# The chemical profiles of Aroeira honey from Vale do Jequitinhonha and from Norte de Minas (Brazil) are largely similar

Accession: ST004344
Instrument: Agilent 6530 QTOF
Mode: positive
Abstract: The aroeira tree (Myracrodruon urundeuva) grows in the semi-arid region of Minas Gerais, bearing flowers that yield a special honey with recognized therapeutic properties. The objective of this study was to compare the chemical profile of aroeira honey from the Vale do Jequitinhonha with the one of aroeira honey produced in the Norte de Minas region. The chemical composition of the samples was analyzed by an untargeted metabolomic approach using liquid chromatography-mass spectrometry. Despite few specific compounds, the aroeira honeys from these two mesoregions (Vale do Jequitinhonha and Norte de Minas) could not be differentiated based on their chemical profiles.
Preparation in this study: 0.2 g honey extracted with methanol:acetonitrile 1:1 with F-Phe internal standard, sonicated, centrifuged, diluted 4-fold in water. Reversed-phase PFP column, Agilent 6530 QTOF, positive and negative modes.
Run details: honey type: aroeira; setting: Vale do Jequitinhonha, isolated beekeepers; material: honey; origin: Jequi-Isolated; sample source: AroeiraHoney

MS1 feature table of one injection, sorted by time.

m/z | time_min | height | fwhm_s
122.096 | 2.29 | 1.9e3 | 4
356.085 | 2.29 | 1.6e3 | 6
126.056 | 2.29 | 1.2e3 | 5
176.092 | 2.30 | 5.2e3 | 4
288.108 | 2.30 | 2.9e3 | 4
130.086 | 2.30 | 2.5e3 | 5
148.096 | 2.30 | 1.6e3 | 3
200.093 | 2.30 | 1.3e3 | 4
340.111 | 2.30 | 1.2e3 | 7
156.077 | 2.31 | 3.2e3 | 4
256.130 | 2.31 | 2.4e3 | 4
386.163 | 2.31 | 1.8e3 | 4
393.294 | 2.31 | 1.3e3 | 7
128.071 | 2.31 | 1.3e3 | 4
136.931 | 2.32 | 4.3e3 | 6
337.171 | 2.32 | 3.3e3 | 4
312.129 | 2.32 | 2.9e3 | 4
218.100 | 2.32 | 2.4e3 | 4
120.954 | 2.32 | 2.1e3 | 6
320.135 | 2.32 | 1.6e3 | 7
244.943 | 2.32 | 1.5e3 | 8
152.904 | 2.32 | 1.3e3 | 6
297.241 | 2.32 | 1.2e3 | 5
133.927 | 2.32 | 1.2e3 | 5
116.976 | 2.33 | 4.7e3 | 7
131.929 | 2.33 | 3.1e3 | 6
118.920 | 2.33 | 2.4e3 | 7
113.963 | 2.33 | 1.6e3 | 8
161.060 | 2.33 | 1.2e3 | 4
152.980 | 2.33 | 1.2e3 | 5
146.081 | 2.33 | 2.8e3 | 6
170.081 | 2.33 | 2.0e3 | 3
391.285 | 2.33 | 1.8e3 | 7
134.893 | 2.33 | 1.4e3 | 4
104.009 | 2.33 | 1.2e3 | 6
125.034 | 2.34 | 3.5e3 | 7
122.059 | 2.34 | 1.4e3 | 5
121.051 | 2.35 | 5.1e3 | 6
152.070 | 2.35 | 2.6e3 | 6
150.027 | 2.35 | 2.4e3 | 8
128.951 | 2.35 | 2.3e3 | 7
138.964 | 2.35 | 1.9e3 | 7
436.345 | 2.35 | 1.4e3 | 2
140.958 | 2.35 | 1.4e3 | 6
247.129 | 2.36 | 2.7e3 | 4
231.097 | 2.36 | 2.1e3 | 5
118.086 | 2.36 | 2.0e3 | 7
234.147 | 2.36 | 1.8e3 | 2
301.017 | 2.36 | 1.7e3 | 3
100.933 | 2.36 | 1.5e3 | 7
229.119 | 2.36 | 1.4e3 | 2
265.141 | 2.37 | 3.2e3 | 3
445.087 | 2.37 | 2.9e3 | 2
280.995 | 2.37 | 2.8e3 | 3
249.045 | 2.37 | 1.7e3 | 3
404.097 | 2.37 | 1.5e3 | 3
180.974 | 2.37 | 1.3e3 | 3
393.298 | 2.37 | 1.2e3 | 4
256.129 | 2.37 | 1.2e3 | 5
413.266 | 2.38 | 3.3e3 | 8
338.146 | 2.38 | 3.2e3 | 6
348.129 | 2.38 | 2.8e3 | 5
316.995 | 2.38 | 2.3e3 | 5
254.994 | 2.38 | 2.0e3 | 4
368.155 | 2.38 | 1.7e3 | 8
236.109 | 2.38 | 1.6e3 | 10
160.097 | 2.38 | 1.6e3 | 5
130.993 | 2.38 | 1.5e3 | 2
170.085 | 2.38 | 1.2e3 | 4
428.177 | 2.39 | 5.5e3 | 4
451.032 | 2.39 | 4.8e3 | 4
244.118 | 2.39 | 4.4e3 | 3
414.161 | 2.39 | 4.2e3 | 5
497.059 | 2.39 | 2.9e3 | 4
274.091 | 2.39 | 2.4e3 | 5
174.112 | 2.39 | 2.3e3 | 2
220.081 | 2.39 | 2.0e3 | 5
471.186 | 2.39 | 1.9e3 | 3
398.165 | 2.39 | 1.9e3 | 3
440.176 | 2.39 | 1.8e3 | 3
255.099 | 2.39 | 1.6e3 | 6
419.079 | 2.39 | 1.6e3 | 2
388.121 | 2.39 | 1.4e3 | 4
114.997 | 2.39 | 1.4e3 | 3
410.166 | 2.39 | 1.4e3 | 5
394.171 | 2.39 | 1.2e3 | 5
114.948 | 2.39 | 5.6e3 | 3
290.123 | 2.39 | 5.2e3 | 3
247.040 | 2.39 | 5.1e3 | 4
295.011 | 2.39 | 5.1e3 | 3
187.018 | 2.39 | 4.7e3 | 4
325.071 | 2.39 | 4.6e3 | 3
265.050 | 2.39 | 4.4e3 | 3
241.081 | 2.39 | 4.1e3 | 3
114.092 | 2.39 | 3.9e3 | 3
126.948 | 2.39 | 3.3e3 | 3
229.029 | 2.39 | 3.0e3 | 3
174.076 | 2.39 | 2.9e3 | 3
363.177 | 2.39 | 2.6e3 | 3
319.133 | 2.39 | 2.5e3 | 5
259.039 | 2.39 | 2.4e3 | 3
218.104 | 2.39 | 2.4e3 | 8
124.992 | 2.39 | 2.3e3 | 6
216.123 | 2.39 | 2.2e3 | 3
332.968 | 2.39 | 2.0e3 | 3
126.970 | 2.39 | 1.9e3 | 3
114.056 | 2.39 | 1.8e3 | 20
101.007 | 2.39 | 1.6e3 | 9
128.070 | 2.39 | 1.6e3 | 8
158.081 | 2.39 | 1.5e3 | 5
156.958 | 2.39 | 1.4e3 | 5
458.184 | 2.39 | 1.4e3 | 4
470.184 | 2.39 | 1.3e3 | 8
316.102 | 2.39 | 1.3e3 | 3
230.101 | 2.39 | 1.2e3 | 6
235.041 | 2.39 | 1.2e3 | 3
350.143 | 2.39 | 1.2e3 | 4
102.997 | 2.39 | 1.1e3 | 4
170.034 | 2.40 | 5.2e3 | 5
216.980 | 2.40 | 5.0e3 | 7
234.990 | 2.40 | 4.4e3 | 4
161.028 | 2.40 | 4.2e3 | 5
307.059 | 2.40 | 4.1e3 | 3
191.541 | 2.40 | 4.0e3 | 7
102.055 | 2.40 | 3.4e3 | 3
202.108 | 2.40 | 2.6e3 | 3
198.969 | 2.40 | 2.5e3 | 3
480.183 | 2.40 | 2.5e3 | 9
140.986 | 2.40 | 2.1e3 | 8
449.001 | 2.40 | 2.1e3 | 4
205.029 | 2.40 | 2.1e3 | 3
126.022 | 2.40 | 2.0e3 | 3
140.023 | 2.40 | 1.9e3 | 8
405.049 | 2.40 | 1.9e3 | 3
172.973 | 2.40 | 1.8e3 | 2
167.024 | 2.40 | 1.7e3 | 7
202.070 | 2.40 | 1.7e3 | 6
185.027 | 2.40 | 1.7e3 | 2
396.148 | 2.40 | 1.6e3 | 7
170.081 | 2.40 | 1.5e3 | 4
207.030 | 2.40 | 1.2e3 | 6
232.082 | 2.41 | 5.6e3 | 4
263.072 | 2.41 | 4.4e3 | 2
337.021 | 2.41 | 4.2e3 | 4
308.170 | 2.41 | 4.1e3 | 4
547.145 | 2.41 | 3.4e3 | 3
183.048 | 2.41 | 2.6e3 | 2
290.076 | 2.41 | 2.5e3 | 4
280.059 | 2.41 | 2.3e3 | 3
268.103 | 2.41 | 2.1e3 | 3
433.020 | 2.41 | 1.9e3 | 3
412.180 | 2.41 | 1.8e3 | 4
172.059 | 2.41 | 1.5e3 | 3
304.102 | 2.41 | 1.3e3 | 3
597.112 | 2.41 | 1.3e3 | 2
321.050 | 2.42 | 5.4e3 | 2
709.197 | 2.42 | 5.2e3 | 2
187.079 | 2.42 | 5.0e3 | 4
211.070 | 2.42 | 5.0e3 | 3
525.162 | 2.42 | 4.6e3 | 3
295.114 | 2.42 | 4.5e3 | 4
452.125 | 2.42 | 4.2e3 | 2
704.213 | 2.42 | 4.2e3 | 2
695.206 | 2.42 | 3.8e3 | 2
355.108 | 2.42 | 3.8e3 | 4
363.604 | 2.42 | 3.7e3 | 2
542.153 | 2.42 | 3.6e3 | 2
261.030 | 2.42 | 3.1e3 | 4
532.139 | 2.42 | 3.0e3 | 2
773.110 | 2.42 | 1.7e3 | 2
349.068 | 2.42 | 1.5e3 | 3
202.040 | 2.42 | 1.5e3 | 6
776.232 | 2.43 | 4.0e3 | 3
270.065 | 2.43 | 3.4e3 | 3
132.065 | 2.43 | 2.8e3 | 5
857.258 | 2.43 | 2.1e3 | 4
152.025 | 2.43 | 1.7e3 | 4
784.221 | 2.43 | 1.6e3 | 3
112.075 | 2.43 | 1.2e3 | 6
176.092 | 2.44 | 4.4e3 | 4
649.219 | 2.44 | 2.1e3 | 7
487.170 | 2.44 | 2.7e3 | 8
192.048 | 2.44 | 2.0e3 | 5
938.284 | 2.44 | 1.3e3 | 4
102.092 | 2.45 | 1.8e3 | 3
523.202 | 2.45 | 1.1e3 | 2
491.137 | 2.46 | 5.4e3 | 7
182.997 | 2.46 | 3.1e3 | 8
113.024 | 2.46 | 2.4e3 | 8
152.986 | 2.46 | 2.1e3 | 7
345.102 | 2.46 | 1.9e3 | 11
442.103 | 2.46 | 1.6e3 | 4
146.053 | 2.47 | 4.6e3 | 10
605.175 | 2.47 | 4.6e3 | 6
155.026 | 2.47 | 4.2e3 | 5
311.075 | 2.47 | 4.2e3 | 4
272.567 | 2.47 | 3.7e3 | 7
264.077 | 2.47 | 2.9e3 | 12
434.622 | 2.47 | 2.5e3 | 4
344.085 | 2.47 | 2.3e3 | 4
597.188 | 2.47 | 2.2e3 | 12
348.155 | 2.47 | 1.9e3 | 4
280.051 | 2.47 | 1.7e3 | 3
425.113 | 2.47 | 1.4e3 | 4
194.052 | 2.47 | 1.4e3 | 4
103.055 | 2.47 | 1.3e3 | 6
708.221 | 2.47 | 1.2e3 | 3
489.101 | 2.48 | 4.6e3 | 3
146.024 | 2.48 | 3.6e3 | 5
515.145 | 2.48 | 3.4e3 | 4
686.198 | 2.48 | 2.8e3 | 3
361.082 | 2.48 | 2.3e3 | 13
198.968 | 2.48 | 2.2e3 | 3
186.076 | 2.48 | 2.2e3 | 12
379.034 | 2.48 | 1.8e3 | 4
126.056 | 2.48 | 1.7e3 | 12
630.222 | 2.48 | 1.7e3 | 5
577.108 | 2.48 | 1.6e3 | 2
444.168 | 2.48 | 1.2e3 | 5
587.166 | 2.48 | 1.2e3 | 3
849.250 | 2.48 | 1.2e3 | 5
137.060 | 2.49 | 5.6e3 | 5
147.045 | 2.49 | 5.3e3 | 5
119.049 | 2.49 | 3.9e3 | 5
444.125 | 2.49 | 2.9e3 | 5
121.064 | 2.49 | 2.8e3 | 5
361.155 | 2.49 | 2.8e3 | 6
901.280 | 2.49 | 2.7e3 | 5
307.012 | 2.49 | 2.7e3 | 4
133.062 | 2.49 | 2.5e3 | 6
351.107 | 2.49 | 2.4e3 | 4
486.182 | 2.49 | 2.2e3 | 14
217.051 | 2.49 | 2.1e3 | 4
721.215 | 2.49 | 2.0e3 | 4
405.138 | 2.49 | 1.9e3 | 4
685.195 | 2.49 | 1.8e3 | 4
455.116 | 2.49 | 1.7e3 | 3
175.039 | 2.49 | 1.7e3 | 7
111.007 | 2.49 | 1.5e3 | 6
113.070 | 2.49 | 1.5e3 | 5
1063.335 | 2.49 | 1.4e3 | 5
120.065 | 2.49 | 1.4e3 | 4
267.128 | 2.49 | 1.3e3 | 6
677.197 | 2.49 | 1.3e3 | 4
506.139 | 2.49 | 1.2e3 | 2
159.043 | 2.49 | 1.2e3 | 4
205.052 | 2.50 | 5.3e3 | 4
757.240 | 2.50 | 5.2e3 | 4
379.103 | 2.50 | 5.2e3 | 3
107.049 | 2.50 | 5.1e3 | 5
189.055 | 2.50 | 4.8e3 | 5
153.055 | 2.50 | 4.4e3 | 6
403.124 | 2.50 | 4.4e3 | 5
161.061 | 2.50 | 4.3e3 | 5
567.191 | 2.50 | 4.2e3 | 4
137.022 | 2.50 | 4.0e3 | 6
290.094 | 2.50 | 4.0e3 | 6
195.065 | 2.50 | 3.8e3 | 6
121.029 | 2.50 | 3.4e3 | 6
129.053 | 2.50 | 3.4e3 | 6
369.118 | 2.50 | 3.1e3 | 4
729.243 | 2.50 | 3.0e3 | 4
243.086 | 2.50 | 2.8e3 | 6
141.055 | 2.50 | 2.5e3 | 9
213.078 | 2.50 | 1.9e3 | 6
173.043 | 2.50 | 1.8e3 | 6
157.049 | 2.50 | 1.7e3 | 6
523.140 | 2.50 | 1.4e3 | 4
179.034 | 2.50 | 1.3e3 | 7
238.071 | 2.50 | 1.3e3 | 5
283.069 | 2.50 | 1.2e3 | 6
246.098 | 2.50 | 5.2e3 | 6
282.119 | 2.50 | 4.8e3 | 5
125.023 | 2.50 | 4.7e3 | 7
144.066 | 2.50 | 4.7e3 | 14
291.039 | 2.50 | 4.0e3 | 4
101.024 | 2.50 | 3.9e3 | 4
559.166 | 2.50 | 3.5e3 | 3
125.060 | 2.50 | 2.8e3 | 5
255.092 | 2.50 | 2.6e3 | 4
179.070 | 2.50 | 2.6e3 | 6
353.592 | 2.50 | 2.2e3 | 7
565.178 | 2.50 | 2.1e3 | 3
256.081 | 2.50 | 2.1e3 | 5
103.039 | 2.50 | 1.9e3 | 11
351.060 | 2.50 | 1.8e3 | 3
919.287 | 2.50 | 1.6e3 | 6
187.060 | 2.50 | 1.5e3 | 5
920.290 | 2.50 | 1.5e3 | 4
100.048 | 2.50 | 1.1e3 | 4
247.082 | 2.51 | 4.8e3 | 7
180.087 | 2.51 | 4.2e3 | 10
797.232 | 2.51 | 1.8e3 | 7
371.084 | 2.51 | 1.6e3 | 6
617.167 | 2.51 | 1.4e3 | 4
506.198 | 2.51 | 1.2e3 | 7
649.127 | 2.51 | 1.2e3 | 3
276.109 | 2.52 | 3.8e3 | 4
471.183 | 2.52 | 2.1e3 | 7
421.135 | 2.52 | 1.6e3 | 5
492.139 | 2.52 | 1.2e3 | 8
687.177 | 2.53 | 4.8e3 | 7
666.245 | 2.53 | 4.7e3 | 8
1319.409 | 2.53 | 2.0e3 | 4
296.135 | 2.53 | 1.8e3 | 6
1157.357 | 2.54 | 3.5e3 | 4
158.118 | 2.54 | 2.5e3 | 3
653.189 | 2.54 | 2.0e3 | 10
110.067 | 2.54 | 1.9e3 | 4
300.116 | 2.54 | 1.5e3 | 8
230.103 | 2.54 | 1.4e3 | 6
100.076 | 2.55 | 2.1e3 | 4
349.130 | 2.55 | 1.8e3 | 3
1163.350 | 2.55 | 1.4e3 | 4
331.057 | 2.55 | 1.2e3 | 3
234.136 | 2.55 | 2.7e3 | 6
294.118 | 2.55 | 2.1e3 | 14
920.273 | 2.55 | 1.2e3 | 5
1253.383 | 2.55 | 1.1e3 | 4
216.123 | 2.56 | 2.9e3 | 5
242.103 | 2.56 | 2.8e3 | 4
853.253 | 2.56 | 2.5e3 | 8
1172.357 | 2.56 | 1.5e3 | 5
202.071 | 2.56 | 1.5e3 | 5
338.155 | 2.56 | 1.4e3 | 4
1015.309 | 2.56 | 1.4e3 | 7
923.010 | 2.56 | 1.3e3 | 7
144.102 | 2.56 | 1.2e3 | 4
1001.298 | 2.56 | 1.2e3 | 8
304.102 | 2.56 | 1.2e3 | 7
1082.321 | 2.56 | 1.2e3 | 7
379.121 | 2.57 | 4.5e3 | 4
185.042 | 2.57 | 4.0e3 | 4
686.202 | 2.57 | 3.6e3 | 6
767.227 | 2.57 | 3.2e3 | 5
522.203 | 2.57 | 2.8e3 | 5
274.077 | 2.57 | 2.8e3 | 4
929.281 | 2.57 | 2.4e3 | 5
434.118 | 2.57 | 2.2e3 | 11
361.078 | 2.57 | 2.1e3 | 5
694.190 | 2.57 | 1.7e3 | 5
291.070 | 2.57 | 1.5e3 | 4
723.187 | 2.57 | 1.4e3 | 4
930.795 | 2.57 | 1.4e3 | 3
280.052 | 2.57 | 1.2e3 | 3
1091.830 | 2.57 | 1.1e3 | 4
1108.327 | 2.57 | 1.1e3 | 5
739.160 | 2.58 | 4.2e3 | 4
374.166 | 2.58 | 3.7e3 | 7
290.160 | 2.58 | 3.7e3 | 6
848.253 | 2.58 | 3.4e3 | 5
166.055 | 2.58 | 2.8e3 | 4
117.055 | 2.58 | 2.3e3 | 12
622.169 | 2.58 | 2.1e3 | 4
337.112 | 2.58 | 2.1e3 | 5
301.140 | 2.58 | 1.9e3 | 7
228.088 | 2.58 | 1.9e3 | 5
937.270 | 2.58 | 1.8e3 | 5
775.219 | 2.58 | 1.7e3 | 4
515.145 | 2.58 | 1.6e3 | 5
353.595 | 2.58 | 1.4e3 | 5
677.196 | 2.58 | 1.4e3 | 5
145.089 | 2.58 | 1.3e3 | 3
442.104 | 2.58 | 1.3e3 | 7
113.061 | 2.58 | 1.3e3 | 3
129.066 | 2.59 | 4.8e3 | 3
114.091 | 2.59 | 3.7e3 | 4
280.100 | 2.59 | 3.3e3 | 4
298.114 | 2.59 | 2.6e3 | 2
613.162 | 2.59 | 2.2e3 | 3
1010.306 | 2.59 | 2.1e3 | 6
1100.334 | 2.59 | 2.1e3 | 6
142.086 | 2.59 | 2.0e3 | 5
1091.330 | 2.59 | 1.8e3 | 5
688.215 | 2.59 | 1.6e3 | 5
420.164 | 2.59 | 1.6e3 | 4
202.107 | 2.59 | 1.6e3 | 5
901.206 | 2.59 | 1.6e3 | 5
606.691 | 2.59 | 1.5e3 | 3
412.181 | 2.59 | 1.5e3 | 5
497.148 | 2.59 | 1.5e3 | 3
1181.366 | 2.59 | 1.4e3 | 7
929.781 | 2.59 | 1.3e3 | 5
856.244 | 2.59 | 1.3e3 | 6
238.093 | 2.59 | 1.3e3 | 3
445.123 | 2.59 | 1.3e3 | 3
148.096 | 2.60 | 4.6e3 | 3
938.284 | 2.60 | 4.1e3 | 7
605.678 | 2.60 | 3.5e3 | 5
1019.310 | 2.60 | 3.2e3 | 6
865.247 | 2.60 | 3.1e3 | 10
356.146 | 2.60 | 2.6e3 | 3
416.167 | 2.60 | 2.6e3 | 4
704.195 | 2.60 | 2.5e3 | 8
532.637 | 2.60 | 2.3e3 | 10
871.251 | 2.60 | 2.0e3 | 8
1027.302 | 2.60 | 1.7e3 | 7
858.763 | 2.60 | 1.6e3 | 7
452.113 | 2.60 | 1.6e3 | 4
240.943 | 2.60 | 1.4e3 | 7
